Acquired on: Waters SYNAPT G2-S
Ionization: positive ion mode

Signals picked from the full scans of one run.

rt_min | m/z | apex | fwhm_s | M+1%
1.96 | 256.966 | 2.4e2 | 3 | -
1.97 | 936.152 | 5.1e2 | 8 | 37
1.97 | 386.069 | 3.5e2 | 5 | -
2.00 | 448.576 | 3.0e2 | 7 | -
2.00 | 967.103 | 2.7e2 | 4 | -
2.01 | 438.571 | 3.0e2 | 6 | -
2.01 | 375.564 | 2.4e2 | 4 | -
2.01 | 508.536 | 3.7e2 | 8 | 50
2.01 | 150.113 | 2.8e2 | 4 | -
2.03 | 183.112 | 2.4e2 | 4 | -
2.03 | 448.583 | 5.3e2 | 2 | -
2.03 | 498.044 | 3.5e2 | 6 | -
2.03 | 508.529 | 5.0e2 | 2 | 37
2.03 | 430.042 | 3.8e2 | 2 | -
2.04 | 972.090 | 3.8e2 | 1 | -
2.04 | 387.159 | 3.0e2 | 2 | -
2.04 | 965.110 | 2.6e2 | 1 | -
2.04 | 450.021 | 4.3e2 | 2 | -
2.05 | 508.124 | 3.9e2 | 2 | -
2.05 | 476.567 | 3.1e2 | 1 | -
2.05 | 943.123 | 2.9e2 | 1 | -
2.05 | 986.090 | 2.7e2 | 2 | -
2.05 | 280.096 | 4.9e2 | 4 | -
2.05 | 494.537 | 3.6e2 | 2 | -
2.05 | 964.093 | 3.2e2 | 2 | -
2.06 | 915.167 | 3.1e2 | 4 | -
2.06 | 529.978 | 2.7e2 | 2 | -
2.06 | 304.103 | 4.2e2 | 4 | -
2.06 | 494.530 | 3.5e2 | 1 | -
2.06 | 365.103 | 3.5e2 | 1 | -
2.06 | 964.605 | 2.4e2 | 4 | -
2.07 | 976.099 | 4.2e2 | 1 | -
2.07 | 972.091 | 4.2e2 | 2 | -
2.07 | 183.114 | 2.4e2 | 2 | -
2.07 | 1016.050 | 2.8e2 | 1 | -
2.07 | 500.549 | 5.2e2 | 4 | -
2.07 | 469.073 | 2.8e2 | 1 | -
2.08 | 448.585 | 3.5e2 | 3 | -
2.09 | 964.105 | 3.4e2 | 4 | -
2.09 | 972.105 | 2.8e2 | 3 | -
2.10 | 942.126 | 3.9e2 | 2 | -
2.10 | 975.102 | 3.4e2 | 2 | -
2.10 | 978.111 | 2.8e2 | 1 | -
2.10 | 477.067 | 2.4e2 | 1 | -
2.10 | 365.106 | 4.4e2 | 3 | -
2.11 | 490.063 | 2.6e2 | 5 | -
2.11 | 448.089 | 3.5e2 | 3 | -
2.11 | 438.574 | 3.4e2 | 1 | -
2.11 | 967.102 | 2.3e2 | 3 | -
2.11 | 124.026 | 3.8e2 | 7 | -
2.11 | 770.122 | 3.1e2 | 1 | -
2.12 | 479.074 | 5.1e2 | 4 | 60
2.14 | 304.107 | 3.8e2 | 4 | -
2.14 | 406.168 | 3.1e2 | 3 | -
2.14 | 529.993 | 3.0e2 | 5 | -
2.14 | 468.572 | 4.5e2 | 7 | -
2.17 | 479.061 | 3.9e2 | 4 | -
2.18 | 325.087 | 3.1e2 | 4 | -
2.18 | 950.117 | 5.6e2 | 4 | -
2.18 | 476.554 | 2.8e2 | 4 | -
2.18 | 994.080 | 2.5e2 | 5 | -
2.19 | 956.144 | 3.5e2 | 3 | -
2.19 | 956.116 | 3.3e2 | 1 | -
2.20 | 426.088 | 3.5e2 | 2 | -
2.20 | 487.553 | 3.4e2 | 5 | -
2.20 | 149.024 | 2.7e2 | 1 | -
2.21 | 365.103 | 4.1e2 | 1 | -
2.21 | 82.998 | 3.1e2 | 5 | -
2.21 | 500.550 | 3.2e2 | 1 | -
2.21 | 972.088 | 2.7e2 | 2 | -
2.22 | 479.568 | 3.3e2 | 1 | -
2.22 | 150.112 | 2.8e2 | 1 | -
2.23 | 953.112 | 2.6e2 | 3 | -
2.23 | 261.126 | 4.4e2 | 4 | -
2.23 | 476.562 | 3.3e2 | 4 | -
2.23 | 341.098 | 2.6e2 | 2 | -
2.24 | 103.040 | 4.2e2 | 2 | -
2.24 | 406.171 | 3.6e2 | 3 | -
2.24 | 770.119 | 2.8e2 | 2 | -
2.24 | 505.525 | 3.4e2 | 4 | -
2.24 | 498.539 | 4.3e2 | 2 | -
2.24 | 769.115 | 3.3e2 | 1 | -
2.24 | 592.059 | 3.2e2 | 5 | -
2.25 | 487.054 | 3.7e2 | 2 | -
2.25 | 438.574 | 3.1e2 | 2 | -
2.25 | 914.185 | 2.9e2 | 2 | -
2.25 | 489.551 | 2.5e2 | 1 | -
2.26 | 261.130 | 3.2e2 | 3 | -
2.26 | 769.129 | 4.4e2 | 5 | -
2.26 | 341.093 | 4.6e2 | 2 | -
2.27 | 365.105 | 3.5e2 | 6 | -
2.27 | 509.007 | 2.7e2 | 4 | -
2.27 | 171.149 | 2.7e2 | 1 | -
2.27 | 964.115 | 2.6e2 | 3 | -
2.27 | 592.064 | 3.4e2 | 1 | -
2.27 | 956.137 | 3.3e2 | 2 | -
2.27 | 508.530 | 3.2e2 | 2 | -
2.27 | 468.575 | 2.8e2 | 4 | -
2.28 | 494.535 | 3.5e2 | 5 | -
2.28 | 500.549 | 2.5e2 | 3 | -
2.28 | 487.047 | 5.5e2 | 2 | -
2.28 | 505.520 | 2.8e2 | 4 | 66
2.29 | 448.087 | 4.1e2 | 1 | -
2.29 | 256.965 | 3.1e2 | 1 | -
2.29 | 485.144 | 2.8e2 | 2 | -
2.30 | 913.179 | 4.9e2 | 4 | -
2.30 | 507.128 | 2.7e2 | 2 | -
2.32 | 479.569 | 3.7e2 | 1 | -
2.33 | 913.155 | 4.6e2 | 2 | -
2.33 | 82.999 | 3.4e2 | 3 | -
2.33 | 82.998 | 2.8e2 | 2 | -
2.33 | 161.097 | 2.4e2 | 1 | -
2.33 | 127.039 | 2.4e2 | 2 | -
2.34 | 385.569 | 3.8e2 | 1 | -
2.34 | 183.114 | 3.2e2 | 1 | -
2.34 | 458.094 | 2.8e2 | 2 | -
2.34 | 508.533 | 2.8e2 | 1 | 54
2.34 | 375.560 | 2.9e2 | 3 | -
2.35 | 425.584 | 4.5e2 | 1 | -
2.35 | 159.061 | 2.4e2 | 2 | -
2.35 | 476.566 | 2.5e2 | 2 | -
2.35 | 914.153 | 2.3e2 | 5 | -
2.36 | 468.074 | 3.0e2 | 2 | -
2.36 | 934.149 | 3.9e2 | 4 | -
2.39 | 149.024 | 2.9e2 | 4 | -
2.39 | 489.563 | 2.6e2 | 2 | -
2.39 | 280.097 | 5.2e2 | 9 | -
2.40 | 183.114 | 2.7e2 | 5 | -
2.40 | 505.525 | 3.4e2 | 1 | -
2.40 | 934.139 | 3.1e2 | 1 | -
2.41 | 410.027 | 4.2e2 | 1 | -
2.41 | 150.113 | 3.2e2 | 6 | -
2.41 | 468.080 | 3.9e2 | 2 | -
2.42 | 140.002 | 3.9e2 | 1 | -
2.42 | 405.171 | 4.9e2 | 7 | -
2.42 | 385.563 | 3.2e2 | 3 | -
2.42 | 458.088 | 3.0e2 | 4 | -
2.42 | 159.059 | 2.7e2 | 3 | -
2.43 | 497.541 | 5.3e2 | 1 | -
2.43 | 490.053 | 2.5e2 | 1 | -
2.43 | 507.117 | 4.0e2 | 4 | -
2.43 | 365.105 | 2.9e2 | 5 | -
2.45 | 124.025 | 5.2e2 | 5 | -
2.46 | 194.118 | 4.7e2 | 3 | -
2.46 | 341.093 | 2.5e2 | 1 | -
2.46 | 914.167 | 2.5e2 | 3 | -
2.47 | 478.572 | 3.9e2 | 5 | -
2.47 | 256.965 | 3.4e2 | 5 | -
2.47 | 82.998 | 4.4e2 | 1 | -
2.47 | 479.066 | 3.4e2 | 1 | -
2.48 | 457.581 | 3.1e2 | 3 | -
2.48 | 448.081 | 3.1e2 | 1 | -
2.48 | 468.077 | 3.0e2 | 1 | -
2.49 | 913.153 | 2.4e2 | 2 | 56
2.50 | 124.026 | 4.3e2 | 2 | -
2.50 | 913.171 | 2.9e2 | 6 | -
2.50 | 505.522 | 2.5e2 | 1 | -
2.50 | 385.566 | 2.5e2 | 3 | -
2.51 | 405.168 | 4.6e2 | 3 | -
2.51 | 256.967 | 3.0e2 | 1 | -
2.51 | 478.565 | 5.4e2 | 1 | -
2.52 | 486.554 | 4.7e2 | 1 | -
2.52 | 497.537 | 2.9e2 | 1 | -
2.52 | 768.131 | 2.7e2 | 2 | -
2.52 | 507.113 | 2.4e2 | 1 | -
2.52 | 159.059 | 3.2e2 | 2 | -
2.53 | 256.965 | 3.9e2 | 2 | -
2.53 | 457.591 | 2.8e2 | 1 | -
2.53 | 489.558 | 2.6e2 | 3 | -
2.55 | 280.097 | 5.6e2 | 8 | -
2.55 | 476.062 | 4.1e2 | 2 | -
2.55 | 468.578 | 3.7e2 | 1 | -
2.55 | 497.543 | 3.5e2 | 3 | -
2.55 | 486.548 | 3.3e2 | 5 | 67
2.55 | 478.572 | 3.2e2 | 1 | -
2.56 | 507.120 | 2.6e2 | 3 | -
2.56 | 128.955 | 2.5e2 | 1 | -
2.56 | 476.058 | 3.6e2 | 1 | -
2.56 | 478.566 | 2.6e2 | 3 | -
2.57 | 140.002 | 3.3e2 | 5 | -
2.57 | 171.151 | 2.5e2 | 4 | -
2.60 | 111.093 | 2.7e2 | 2 | -
2.60 | 486.555 | 2.8e2 | 1 | -
2.61 | 475.564 | 5.0e2 | 3 | -
2.61 | 468.076 | 3.1e2 | 6 | -
2.62 | 405.166 | 4.3e2 | 2 | -
2.63 | 240.988 | 3.5e2 | 1 | -
2.63 | 768.135 | 2.6e2 | 1 | -
2.63 | 183.114 | 2.4e2 | 1 | -
2.64 | 489.555 | 2.4e2 | 1 | -
2.64 | 912.173 | 3.0e2 | 1 | -
2.65 | 475.556 | 3.1e2 | 5 | 88
2.66 | 447.581 | 2.7e2 | 1 | 50
2.66 | 475.563 | 2.7e2 | 3 | -
2.67 | 150.113 | 3.0e2 | 4 | -
2.68 | 912.168 | 5.0e2 | 2 | -
2.68 | 303.101 | 3.6e2 | 1 | -
2.68 | 194.118 | 5.4e2 | 3 | -
2.69 | 124.025 | 4.7e2 | 2 | -
2.70 | 194.121 | 4.0e2 | 2 | -
